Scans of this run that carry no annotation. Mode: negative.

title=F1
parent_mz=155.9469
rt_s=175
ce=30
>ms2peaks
59.0138=100  155.9466=4

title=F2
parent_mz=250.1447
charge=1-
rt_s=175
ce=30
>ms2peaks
59.0139=2  61.9881=4  121.0295=3  214.9138=7  232.9242=20
235.9173=2  248.0817=2  250.1446=100

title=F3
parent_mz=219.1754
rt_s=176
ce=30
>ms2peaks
59.0138=17  60.0169=1  61.9880=1  154.9471=2  172.9577=2
174.9922=5  175.9961=1  178.9854=1  217.0031=3  219.1752=100

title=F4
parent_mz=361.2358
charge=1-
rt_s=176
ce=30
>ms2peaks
59.0138=23  61.9884=6  279.2330=100  280.2366=22  361.2352=13

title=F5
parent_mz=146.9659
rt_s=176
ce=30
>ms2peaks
61.9883=100

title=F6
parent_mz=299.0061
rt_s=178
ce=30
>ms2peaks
59.0138=100  61.9882=6  82.9541=5  174.9924=13  217.0028=56
218.0065=4  232.9243=5  239.0602=4  297.1526=10  297.2441=13

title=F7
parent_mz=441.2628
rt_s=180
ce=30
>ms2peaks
59.0137=90  61.9883=60  78.9222=9  82.9540=15  112.9857=24
141.0174=11  205.2055=9  214.1449=10  274.8815=34  279.2326=44
292.8917=65  361.2361=25  370.8693=100

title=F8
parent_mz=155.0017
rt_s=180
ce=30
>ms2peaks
59.0138=100

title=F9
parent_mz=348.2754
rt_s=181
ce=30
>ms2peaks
59.0138=100  61.9883=9  274.8810=30  275.8792=8  276.8792=4
292.8916=50  293.8919=13  294.8892=10

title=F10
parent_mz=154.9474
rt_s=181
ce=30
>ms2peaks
59.0138=100  154.9473=48

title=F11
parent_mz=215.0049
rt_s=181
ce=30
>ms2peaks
59.0138=100  154.9472=49  155.9466=4  172.9578=7  174.9924=48
196.9940=5

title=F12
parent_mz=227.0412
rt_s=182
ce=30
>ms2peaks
59.0138=100

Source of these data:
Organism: Homo sapiens
Mass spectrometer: Thermo Q Exactive Orbitrap
Preparation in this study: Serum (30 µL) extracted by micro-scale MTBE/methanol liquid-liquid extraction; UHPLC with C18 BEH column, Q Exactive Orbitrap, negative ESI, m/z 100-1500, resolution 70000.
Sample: material: blood serum; treatment: ayahuasca; clinical group: healthy control; chromatography: Reversed phase; ACQUITY UPLC BEH C18 (50 x 2.1 mm, 1.7 µm); sample source: Blood serum
Title: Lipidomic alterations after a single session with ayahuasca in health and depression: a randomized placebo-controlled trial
